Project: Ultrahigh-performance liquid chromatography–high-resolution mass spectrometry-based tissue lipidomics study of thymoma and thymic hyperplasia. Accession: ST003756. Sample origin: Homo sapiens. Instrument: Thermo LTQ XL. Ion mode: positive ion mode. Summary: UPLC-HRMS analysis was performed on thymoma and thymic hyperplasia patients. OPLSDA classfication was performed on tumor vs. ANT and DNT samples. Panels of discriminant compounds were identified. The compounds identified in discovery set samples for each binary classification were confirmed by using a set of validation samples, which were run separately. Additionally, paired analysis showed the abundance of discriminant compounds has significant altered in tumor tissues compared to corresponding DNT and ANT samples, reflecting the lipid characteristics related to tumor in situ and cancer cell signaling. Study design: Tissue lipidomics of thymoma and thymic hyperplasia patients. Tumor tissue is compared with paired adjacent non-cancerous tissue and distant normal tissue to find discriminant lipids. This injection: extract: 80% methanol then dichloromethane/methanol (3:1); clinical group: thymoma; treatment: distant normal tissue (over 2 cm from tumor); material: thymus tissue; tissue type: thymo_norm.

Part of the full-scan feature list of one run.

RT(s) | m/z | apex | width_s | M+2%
46 | 383.278 | 7.9e3 | 5 | -
46 | 267.983 | 7.5e3 | 16 | -
46 | 280.169 | 6.8e3 | 4 | -
46 | 398.362 | 6.7e3 | 7 | -
47 | 389.111 | 3.9e4 | 6 | -
47 | 722.503 | 2.7e4 | 6 | -
47 | 354.336 | 2.4e4 | 6 | -
47 | 368.425 | 2.2e4 | 6 | -
47 | 272.296 | 1.6e4 | 11 | -
47 | 736.495 | 1.3e4 | 7 | -
47 | 390.336 | 1.2e4 | 5 | -
47 | 265.144 | 1.1e4 | 6 | -
47 | 810.556 | 1.1e4 | 6 | -
47 | 429.453 | 8.5e3 | 7 | -
47 | 509.344 | 8.1e3 | 4 | -
47 | 372.346 | 7.9e3 | 11 | -
47 | 824.547 | 7.6e3 | 6 | -
47 | 604.417 | 5.4e3 | 7 | -
47 | 449.286 | 5.3e3 | 5 | -
47 | 421.234 | 5.1e3 | 5 | -
48 | 321.149 | 3.7e4 | 6 | -
48 | 678.476 | 3.3e4 | 6 | -
48 | 472.362 | 2.6e4 | 7 | -
48 | 284.295 | 1.7e4 | 6 | -
48 | 405.261 | 1.1e4 | 6 | -
48 | 370.331 | 9.5e3 | 7 | -
48 | 648.442 | 8.0e3 | 8 | -
48 | 534.283 | 7.7e3 | 7 | -
48 | 403.231 | 7.5e3 | 4 | -
48 | 692.469 | 6.9e3 | 5 | -
48 | 276.217 | 6.7e3 | 5 | -
48 | 448.290 | 4.9e3 | 4 | -
48 | 658.472 | 4.0e3 | 7 | -
49 | 418.389 | 3.4e4 | 5 | -
49 | 313.235 | 3.3e4 | 6 | -
49 | 300.290 | 3.2e4 | 12 | -
49 | 384.338 | 2.8e4 | 13 | -
49 | 562.318 | 2.7e4 | 6 | -
49 | 520.338 | 2.0e4 | 6 | -
49 | 780.521 | 1.1e4 | 6 | -
49 | 332.279 | 9.9e3 | 7 | -
49 | 357.261 | 9.9e3 | 6 | -
49 | 590.349 | 9.6e3 | 6 | -
49 | 269.209 | 8.0e3 | 6 | -
49 | 574.318 | 6.9e3 | 6 | -
49 | 442.316 | 6.3e3 | 4 | -
49 | 799.327 | 5.9e3 | 5 | -
50 | 287.222 | 3.8e4 | 6 | -
50 | 324.290 | 3.6e4 | 7 | -
50 | 343.332 | 2.8e4 | 7 | -
50 | 284.332 | 2.7e4 | 9 | -
50 | 478.292 | 2.0e4 | 7 | -
50 | 631.609 | 1.7e4 | 6 | -
50 | 329.209 | 1.7e4 | 6 | -
50 | 384.335 | 1.3e4 | 19 | -
50 | 502.291 | 9.9e3 | 5 | -
50 | 486.341 | 7.6e3 | 5 | -
50 | 429.340 | 7.1e3 | 8 | -
50 | 410.347 | 6.8e3 | 4 | -
50 | 443.290 | 6.2e3 | 6 | -
50 | 688.518 | 5.6e3 | 4 | -
50 | 659.480 | 5.4e3 | 8 | -
50 | 780.534 | 4.7e3 | 7 | -
50 | 482.367 | 4.0e3 | 5 | -
51 | 458.347 | 3.7e4 | 6 | -
51 | 304.249 | 2.0e4 | 8 | -
51 | 384.360 | 1.8e4 | 23 | -
51 | 545.371 | 1.0e4 | 4 | -
51 | 366.322 | 1.0e4 | 10 | -
51 | 353.120 | 9.0e3 | 6 | -
51 | 350.305 | 6.3e3 | 6 | -
51 | 246.222 | 5.4e3 | 8 | -
52 | 576.331 | 3.7e4 | 7 | -
52 | 414.321 | 3.1e4 | 6 | -
52 | 370.295 | 2.6e4 | 6 | -
52 | 531.273 | 1.4e4 | 6 | -
52 | 444.404 | 1.4e4 | 6 | -
52 | 644.493 | 7.0e3 | 6 | -
52 | 252.233 | 6.4e3 | 5 | -
52 | 364.853 | 4.7e3 | 12 | -
52 | 470.820 | 3.9e3 | 4 | -
52 | 338.322 | 3.6e3 | 6 | -
53 | 322.295 | 3.6e4 | 6 | -
53 | 350.290 | 2.0e4 | 6 | -
53 | 172.133 | 1.6e4 | 7 | -
53 | 726.564 | 1.5e4 | 4 | -
53 | 508.187 | 1.5e4 | 5 | -
53 | 556.440 | 1.3e4 | 9 | -
53 | 656.486 | 1.3e4 | 5 | -
53 | 375.321 | 1.1e4 | 8 | -
53 | 485.288 | 8.9e3 | 4 | -
53 | 600.466 | 8.5e3 | 8 | -
53 | 296.331 | 7.9e3 | 8 | -
53 | 532.528 | 7.5e3 | 4 | -
53 | 658.508 | 7.2e3 | 8 | -
53 | 411.055 | 7.2e3 | 7 | -
53 | 520.433 | 6.7e3 | 5 | -
53 | 412.043 | 6.4e3 | 5 | -
53 | 427.389 | 6.3e3 | 13 | -
53 | 391.291 | 5.2e3 | 9 | -
53 | 702.533 | 4.8e3 | 6 | -
53 | 398.326 | 4.8e3 | 6 | -
53 | 385.340 | 4.8e3 | 19 | -
53 | 306.264 | 4.4e3 | 5 | -
53 | 675.675 | 4.4e3 | 8 | -
53 | 369.428 | 3.4e3 | 13 | -
53 | 198.201 | 3.2e3 | 9 | -
53 | 285.335 | 2.9e3 | 5 | -
54 | 386.354 | 3.4e4 | 17 | -
54 | 332.331 | 2.8e4 | 10 | -
54 | 399.394 | 2.7e4 | 6 | -
54 | 468.389 | 2.4e4 | 7 | -
54 | 512.414 | 1.4e4 | 7 | -
54 | 198.119 | 1.4e4 | 10 | -
54 | 410.048 | 1.4e4 | 5 | -
54 | 674.461 | 1.3e4 | 5 | -
54 | 415.389 | 1.3e4 | 7 | -
54 | 456.113 | 1.1e4 | 7 | -
54 | 526.408 | 1.0e4 | 7 | -
54 | 523.358 | 1.0e4 | 9 | -
54 | 654.329 | 9.2e3 | 6 | -
54 | 312.326 | 7.7e3 | 11 | -
54 | 593.598 | 7.3e3 | 3 | -
54 | 896.605 | 7.1e3 | 7 | -
54 | 276.233 | 6.9e3 | 12 | -
54 | 361.333 | 6.8e3 | 5 | -
54 | 452.383 | 6.7e3 | 10 | -
54 | 458.109 | 6.5e3 | 7 | -
54 | 632.559 | 5.7e3 | 6 | -
54 | 598.398 | 5.5e3 | 10 | -
54 | 485.466 | 5.1e3 | 8 | -
54 | 639.638 | 4.7e3 | 10 | -
54 | 457.399 | 4.3e3 | 6 | -
54 | 767.687 | 4.1e3 | 12 | -
55 | 116.143 | 3.6e4 | 24 | -
55 | 278.248 | 3.4e4 | 8 | -
55 | 501.345 | 1.5e4 | 6 | -
55 | 570.456 | 1.3e4 | 7 | -
55 | 457.435 | 1.2e4 | 11 | -
55 | 764.526 | 1.1e4 | 9 | -
55 | 614.481 | 1.1e4 | 5 | -
55 | 808.553 | 1.0e4 | 8 | -
55 | 852.579 | 9.7e3 | 7 | -
55 | 479.332 | 9.0e3 | 7 | -
55 | 597.392 | 8.1e3 | 8 | -
55 | 374.302 | 6.1e3 | 10 | -
55 | 413.381 | 6.0e3 | 12 | -
55 | 632.447 | 6.0e3 | 12 | -
55 | 443.420 | 5.0e3 | 17 | -
55 | 673.500 | 4.7e3 | 6 | -
55 | 188.128 | 4.5e3 | 5 | -
55 | 584.417 | 4.4e3 | 12 | -
55 | 772.516 | 3.0e3 | 11 | -
56 | 424.363 | 3.3e4 | 6 | -
56 | 496.338 | 2.4e4 | 7 | -
56 | 384.356 | 1.8e4 | 20 | -
56 | 436.341 | 1.6e4 | 18 | -
56 | 720.500 | 1.2e4 | 10 | -
56 | 522.354 | 1.0e4 | 7 | -
56 | 310.347 | 7.9e3 | 6 | -
56 | 384.325 | 7.2e3 | 16 | -
56 | 384.368 | 6.1e3 | 17 | -
56 | 545.377 | 5.5e3 | 6 | -
56 | 295.275 | 5.0e3 | 7 | -
56 | 214.180 | 4.6e3 | 10 | -
56 | 618.431 | 3.6e3 | 14 | -
56 | 787.521 | 3.4e3 | 7 | -
57 | 526.430 | 1.7e4 | 7 | -
57 | 199.988 | 9.1e3 | 16 | -
57 | 676.474 | 8.5e3 | 10 | -
57 | 364.342 | 8.5e3 | 8 | -
57 | 370.404 | 8.2e3 | 7 | -
57 | 384.329 | 6.7e3 | 14 | -
57 | 314.269 | 6.1e3 | 22 | -
57 | 480.307 | 5.9e3 | 5 | -
57 | 443.395 | 5.7e3 | 18 | -
57 | 614.489 | 5.6e3 | 5 | -
57 | 408.368 | 5.3e3 | 6 | -
57 | 360.362 | 4.0e3 | 21 | -
57 | 268.077 | 3.9e3 | 17 | -
57 | 212.149 | 3.0e3 | 12 | -
57 | 482.404 | 2.2e4 | 6 | -
57 | 346.347 | 2.0e4 | 6 | -
57 | 254.248 | 1.9e4 | 9 | -
57 | 581.397 | 1.0e4 | 19 | -
57 | 245.734 | 9.7e3 | 6 | -
57 | 319.285 | 8.9e3 | 6 | -
57 | 446.420 | 8.5e3 | 5 | -
57 | 403.353 | 7.0e3 | 9 | -
57 | 831.547 | 4.9e3 | 9 | -
57 | 283.019 | 4.8e3 | 17 | -
57 | 363.310 | 4.4e3 | 6 | -
58 | 438.378 | 2.9e4 | 6 | -
58 | 275.259 | 1.5e4 | 7 | -
58 | 328.321 | 1.1e4 | 5 | -
58 | 533.502 | 9.2e3 | 6 | -
58 | 463.377 | 8.2e3 | 6 | -
58 | 384.373 | 7.4e3 | 12 | -
58 | 242.249 | 6.7e3 | 15 | -
58 | 423.305 | 5.9e3 | 16 | -
58 | 236.113 | 5.2e3 | 17 | -
58 | 521.539 | 5.1e3 | 5 | -
58 | 385.361 | 4.3e3 | 24 | -
58 | 485.358 | 4.0e3 | 6 | -
58 | 427.356 | 2.9e3 | 8 | -
59 | 284.295 | 2.1e4 | 7 | -
59 | 216.160 | 1.4e4 | 8 | -
59 | 263.238 | 6.4e3 | 7 | -
59 | 429.368 | 6.1e3 | 18 | -
59 | 409.877 | 5.4e3 | 7 | -
59 | 320.316 | 3.6e3 | 6 | -
59 | 265.144 | 3.2e3 | 32 | -
59 | 146.081 | 3.1e3 | 8 | -
60 | 617.597 | 3.7e4 | 10 | -
60 | 351.323 | 1.9e4 | 6 | -
60 | 306.300 | 1.3e4 | 8 | -
60 | 200.165 | 1.1e4 | 6 | -
60 | 456.289 | 8.0e3 | 8 | -
60 | 318.219 | 6.8e3 | 7 | -
60 | 442.346 | 6.4e3 | 6 | -
60 | 434.323 | 5.9e3 | 26 | -
60 | 366.336 | 4.8e3 | 11 | -
60 | 408.336 | 4.7e3 | 7 | -
60 | 300.202 | 3.6e3 | 11 | -
61 | 302.246 | 2.4e4 | 7 | -
61 | 364.216 | 1.6e4 | 7 | -
61 | 415.042 | 1.6e4 | 6 | -
61 | 198.123 | 1.1e4 | 4 | -
61 | 190.126 | 9.6e3 | 6 | -
61 | 115.123 | 8.6e3 | 14 | -
61 | 258.222 | 8.3e3 | 10 | -
61 | 417.039 | 5.6e3 | 6 | -
61 | 530.210 | 5.2e3 | 7 | -
61 | 470.340 | 4.2e3 | 5 | -
61 | 965.643 | 4.1e3 | 9 | -
61 | 406.216 | 4.0e3 | 31 | -
61 | 325.366 | 3.1e3 | 12 | -
61 | 134.063 | 2.7e3 | 4 | -
61 | 294.316 | 2.7e3 | 5 | -
62 | 399.246 | 2.5e4 | 6 | -
62 | 314.342 | 1.3e4 | 8 | -
62 | 380.352 | 1.2e4 | 6 | -
62 | 232.173 | 9.6e3 | 5 | -
62 | 408.292 | 6.8e3 | 5 | -
62 | 376.318 | 6.8e3 | 7 | -
62 | 530.405 | 6.1e3 | 6 | -
62 | 134.987 | 5.3e3 | 20 | -
62 | 663.780 | 4.9e3 | 6 | -
62 | 672.523 | 4.7e3 | 5 | -
62 | 678.790 | 4.6e3 | 7 | -
62 | 237.112 | 4.6e3 | 39 | -
62 | 649.104 | 4.2e3 | 8 | -
62 | 430.416 | 4.2e3 | 8 | -
62 | 416.884 | 4.1e3 | 7 | -
62 | 289.274 | 3.7e3 | 8 | -
62 | 171.068 | 2.9e3 | 11 | -
63 | 172.116 | 4.0e4 | 6 | -
63 | 270.281 | 3.0e4 | 6 | -
63 | 377.211 | 2.2e4 | 5 | -
63 | 103.123 | 2.1e4 | 19 | -
63 | 325.321 | 1.5e4 | 9 | -
63 | 942.627 | 8.8e3 | 5 | -
63 | 369.383 | 7.8e3 | 6 | -
63 | 388.393 | 6.7e3 | 27 | -
63 | 356.316 | 6.7e3 | 31 | -
63 | 628.497 | 6.2e3 | 7 | -
63 | 280.271 | 5.9e3 | 7 | -
63 | 280.257 | 5.7e3 | 6 | -
63 | 141.113 | 5.5e3 | 6 | -
63 | 711.504 | 5.1e3 | 6 | -
63 | 634.430 | 5.1e3 | 7 | -
63 | 899.114 | 4.8e3 | 8 | -
63 | 433.242 | 3.9e3 | 16 | -
63 | 348.238 | 3.7e3 | 6 | -
63 | 232.050 | 3.6e3 | 9 | -
63 | 294.280 | 3.4e3 | 8 | -
63 | 340.357 | 3.2e3 | 6 | -
63 | 393.291 | 2.9e3 | 9 | -
63 | 139.123 | 2.8e3 | 5 | -
64 | 549.570 | 3.0e4 | 4 | -
64 | 340.394 | 2.2e4 | 7 | -
64 | 270.322 | 2.1e4 | 12 | -
64 | 405.213 | 2.0e4 | 22 | -
64 | 399.394 | 1.8e4 | 6 | -
64 | 270.307 | 1.7e4 | 7 | -
64 | 324.363 | 1.4e4 | 12 | -
64 | 898.603 | 1.1e4 | 6 | -
64 | 496.419 | 1.0e4 | 9 | -
64 | 876.587 | 1.0e4 | 7 | -
64 | 600.416 | 9.7e3 | 5 | -
64 | 540.445 | 8.5e3 | 7 | -
64 | 152.071 | 8.3e3 | 15 | -
64 | 920.613 | 7.6e3 | 7 | -
64 | 584.472 | 7.4e3 | 7 | -
64 | 338.378 | 6.8e3 | 16 | -
64 | 238.095 | 6.6e3 | 29 | -
64 | 270.299 | 6.2e3 | 6 | -
64 | 599.408 | 6.0e3 | 11 | -
64 | 667.477 | 5.6e3 | 5 | -
64 | 936.300 | 4.7e3 | 12 | -
64 | 964.638 | 4.4e3 | 7 | -
64 | 403.197 | 3.8e3 | 17 | -
64 | 582.207 | 3.7e3 | 7 | -
64 | 619.754 | 3.3e3 | 5 | -
64 | 607.650 | 3.3e3 | 5 | -
64 | 286.238 | 3.2e3 | 11 | -
64 | 836.584 | 2.9e3 | 5 | -
65 | 250.956 | 2.7e4 | 29 | -
65 | 184.073 | 1.4e4 | 5 | -
65 | 854.574 | 8.5e3 | 9 | -
65 | 660.591 | 7.3e3 | 4 | -
65 | 582.405 | 6.7e3 | 23 | -
66 | 535.518 | 1.9e4 | 4 | -
66 | 113.107 | 1.8e4 | 22 | -
66 | 452.393 | 9.5e3 | 10 | -
66 | 832.561 | 9.5e3 | 8 | -
66 | 269.228 | 7.9e3 | 7 | -
66 | 411.394 | 6.5e3 | 7 | -
66 | 854.588 | 4.5e3 | 9 | -
66 | 131.118 | 2.7e3 | 10 | -
67 | 511.519 | 1.1e4 | 4 | -
67 | 610.461 | 8.6e3 | 5 | -
67 | 564.395 | 7.7e3 | 5 | -
67 | 810.547 | 7.3e3 | 10 | -
67 | 832.575 | 5.5e3 | 7 | -
67 | 453.397 | 5.3e3 | 6 | -
67 | 372.347 | 3.4e3 | 12 | -
68 | 561.535 | 3.7e4 | 6 | -
68 | 568.426 | 2.8e4 | 7 | -
68 | 356.389 | 2.7e4 | 6 | -
68 | 655.633 | 1.5e4 | 5 | -
68 | 227.212 | 1.1e4 | 10 | -
68 | 226.180 | 7.6e3 | 10 | -
68 | 585.425 | 6.4e3 | 12 | -
68 | 603.542 | 3.6e3 | 7 | -
69 | 551.586 | 2.9e4 | 6 | -
69 | 583.414 | 1.4e4 | 12 | -
69 | 273.291 | 7.8e3 | 10 | -
69 | 846.674 | 7.0e3 | 10 | -
69 | 524.370 | 6.8e3 | 10 | -
69 | 273.494 | 6.4e3 | 32 | -
69 | 378.408 | 5.6e3 | 8 | -
69 | 639.561 | 4.4e3 | 5 | -
70 | 282.270 | 1.6e4 | 5 | -
70 | 354.409 | 1.4e4 | 15 | -
70 | 398.435 | 1.4e4 | 6 | -
70 | 563.514 | 7.4e3 | 7 | -
70 | 811.048 | 7.3e3 | 8 | -
70 | 320.235 | 6.6e3 | 10 | -
70 | 288.288 | 6.5e3 | 5 | -
70 | 282.297 | 6.3e3 | 8 | -
70 | 564.529 | 5.4e3 | 6 | -
70 | 296.332 | 3.4e3 | 5 | -
70 | 434.359 | 2.8e3 | 12 | -
71 | 282.285 | 3.2e4 | 8 | 84
71 | 623.529 | 2.7e4 | 8 | -
71 | 665.576 | 2.5e4 | 8 | -
71 | 647.502 | 2.5e4 | 8 | -
71 | 549.408 | 2.4e4 | 8 | -
71 | 585.531 | 1.8e4 | 9 | -
71 | 584.421 | 1.6e4 | 8 | -
71 | 408.367 | 1.5e4 | 7 | -
71 | 472.356 | 1.2e4 | 11 | -
71 | 532.226 | 1.1e4 | 14 | -
71 | 199.987 | 1.1e4 | 12 | -
71 | 679.518 | 7.7e3 | 7 | -
71 | 282.292 | 7.5e3 | 12 | -
71 | 350.254 | 7.3e3 | 5 | -
71 | 122.125 | 7.1e3 | 29 | -
71 | 769.664 | 6.6e3 | 8 | -
71 | 398.362 | 5.4e3 | 8 | -
71 | 459.308 | 5.4e3 | 12 | -
71 | 286.927 | 5.4e3 | 16 | -
71 | 452.291 | 5.4e3 | 8 | -
71 | 723.158 | 4.8e3 | 5 | -
71 | 767.024 | 4.5e3 | 12 | -
71 | 434.218 | 4.4e3 | 10 | -
71 | 407.339 | 4.2e3 | 13 | -
71 | 715.490 | 4.1e3 | 5 | -
71 | 124.039 | 3.9e3 | 18 | -
71 | 693.571 | 3.4e3 | 7 | -
71 | 771.643 | 3.3e3 | 7 | -
71 | 554.208 | 3.3e3 | 11 | -
71 | 241.584 | 3.1e3 | 15 | -
71 | 301.312 | 3.1e3 | 6 | -
71 | 274.018 | 2.9e3 | 7 | -
72 | 386.326 | 3.3e4 | 8 | -
72 | 917.784 | 3.2e4 | 6 | 14
72 | 352.393 | 1.8e4 | 7 | -
72 | 105.042 | 1.7e4 | 10 | -
72 | 631.524 | 1.2e4 | 8 | -
72 | 567.419 | 1.0e4 | 9 | -
72 | 912.795 | 8.6e3 | 6 | -
72 | 788.534 | 7.1e3 | 8 | -
72 | 918.746 | 6.6e3 | 5 | -
72 | 928.773 | 6.6e3 | 8 | -
72 | 429.480 | 6.6e3 | 15 | -
72 | 410.245 | 6.6e3 | 13 | -
72 | 439.425 | 6.5e3 | 8 | -
72 | 283.275 | 6.4e3 | 8 | -
